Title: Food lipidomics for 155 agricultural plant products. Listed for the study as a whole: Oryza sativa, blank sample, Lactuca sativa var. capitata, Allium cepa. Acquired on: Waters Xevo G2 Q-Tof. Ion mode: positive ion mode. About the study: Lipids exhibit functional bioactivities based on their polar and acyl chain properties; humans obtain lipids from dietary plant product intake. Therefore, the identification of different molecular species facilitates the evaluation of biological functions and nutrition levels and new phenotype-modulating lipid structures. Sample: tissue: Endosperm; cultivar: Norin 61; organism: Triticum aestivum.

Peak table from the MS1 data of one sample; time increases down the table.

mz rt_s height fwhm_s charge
872.667 509 3.5e4 13 1
988.855 509 7.0e3 9 1
942.819 509 5.0e3 15 1
893.703 509 4.6e3 12 1
1002.869 509 4.5e3 9 -
928.820 509 3.7e3 18 -
964.645 509 2.3e3 7 -
872.771 510 3.4e6 9 1
874.631 510 1.5e4 9 -
873.915 510 1.5e4 12 -
898.786 514 2.5e6 9 1
939.814 514 6.0e4 9 1
834.755 514 9.3e3 10 1
899.932 514 8.8e3 9 -
1015.866 514 4.9e3 11 -
989.659 514 3.6e3 9 -
1028.889 514 2.9e3 11 -
954.829 517 2.3e3 16 1
860.769 519 2.4e4 8 -
903.743 519 1.4e4 8 1
919.715 519 6.6e3 10 1
796.735 519 2.0e3 12 1
924.801 521 8.9e4 9 1
822.752 521 1.1e4 9 1
966.833 521 3.6e3 7 1
170.127 521 2.2e3 33 1
929.790 523 2.4e3 11 -
886.784 524 3.5e4 9 1
853.728 524 1.2e4 9 1
848.769 526 1.2e6 10 1
889.797 526 4.4e4 10 1
912.803 526 6.7e3 10 -
862.782 526 5.1e3 9 -
964.853 526 3.9e3 7 -
978.872 526 2.8e3 7 -
848.910 528 3.9e3 10 -
874.785 530 1.9e6 8 1
915.813 530 5.1e4 10 1
879.747 530 6.6e3 12 -
945.831 530 3.4e3 8 1
1004.885 530 3.1e3 8 -
810.755 530 2.2e3 17 1
880.737 532 3.2e3 12 -
895.712 532 3.0e3 10 -
900.800 534 1.2e6 10 1
836.769 534 5.2e3 10 1
941.826 537 3.8e4 10 1
1016.885 537 4.4e3 10 1
921.733 537 4.3e3 10 -
970.847 537 3.7e3 12 -
901.124 537 2.7e3 8 -
1030.901 537 2.3e3 10 1
905.758 538 1.0e4 12 -
926.816 540 3.6e5 10 1
967.843 540 1.6e4 12 1
862.786 542 1.9e4 10 1
932.776 542 6.1e3 8 -
947.746 542 4.1e3 10 -
940.833 542 3.2e3 10 -
954.841 542 3.0e3 14 -
825.773 544 2.5e4 10 1
888.800 544 2.1e4 8 1
865.794 544 3.0e3 14 1
251.185 547 2.1e3 44 -
850.785 549 3.2e5 8 1
891.811 549 1.5e4 6 -
952.835 549 1.1e4 12 1
855.741 549 9.0e3 8 -
876.801 553 6.7e5 10 1
917.828 553 2.5e4 10 1
881.761 553 1.0e4 10 1
914.818 553 6.1e3 16 1
992.885 553 3.1e3 10 1
946.845 554 3.2e3 12 -
940.835 554 2.9e3 10 1
906.815 554 2.0e3 21 -
906.852 554 1.8e3 15 -
902.816 559 4.9e5 10 1
943.843 559 2.0e4 11 1
907.772 559 9.8e3 12 1
1018.899 559 2.9e3 9 -
692.632 560 9.4e3 12 1
923.746 560 4.1e3 8 1
973.862 560 3.3e3 11 1
838.781 560 2.3e3 14 1
928.831 562 1.8e5 9 1
969.858 563 7.8e3 13 1
933.786 563 7.6e3 10 1
865.798 563 3.6e3 11 -
942.847 563 2.5e3 9 -
864.799 564 4.8e3 7 1
949.759 564 3.8e3 10 1
891.819 568 4.9e3 11 -
188.959 568 2.1e3 31 -
954.846 569 6.4e4 8 1
959.806 569 4.2e3 8 1
995.876 569 4.1e3 6 1
890.816 571 8.1e3 9 -
680.633 572 1.9e4 7 1
383.367 572 4.1e3 6 1
